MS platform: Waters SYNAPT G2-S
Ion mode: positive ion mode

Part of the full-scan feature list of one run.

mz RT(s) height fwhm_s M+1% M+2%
119.090 51 6.9e2 53 - -
271.105 55 1.1e3 29 - -
253.093 55 6.9e2 25 - -
261.989 60 9.6e2 32 - -
188.128 60 6.6e2 15 - -
195.112 63 9.1e2 17 - -
233.100 63 5.6e2 35 - -
205.068 63 5.6e2 24 - -
259.079 67 9.7e2 20 - -
227.140 67 9.4e2 15 - -
182.046 67 8.9e2 15 - -
263.076 67 8.7e2 20 - -
294.107 67 7.9e2 25 - -
385.123 67 6.9e2 32 - -
307.072 67 6.7e2 33 - -
132.103 72 7.3e2 21 - -
334.160 72 7.1e2 37 - -
229.032 72 7.0e2 25 - -
297.059 72 6.5e2 17 - -
430.075 72 4.5e2 28 - -
274.165 75 1.0e3 17 - -
270.095 75 1.0e3 25 - -
356.143 75 7.7e2 37 - -
469.094 80 9.8e2 20 - -
185.042 80 6.2e2 21 - -
438.101 80 5.0e2 25 - -
316.085 80 4.2e2 20 - -
235.170 80 3.7e2 25 - -
198.088 83 9.9e2 13 - -
251.137 83 8.1e2 21 - -
241.032 83 7.7e2 45 - -
381.021 83 5.4e2 24 - -
196.061 88 8.4e2 17 - -
159.957 88 7.4e2 33 - -
237.221 88 7.1e2 28 - -
424.089 88 6.5e2 28 - -
115.967 88 4.8e2 20 - -
313.054 92 1.0e3 20 - -
197.043 92 1.0e3 28 - -
171.150 92 7.8e2 45 - -
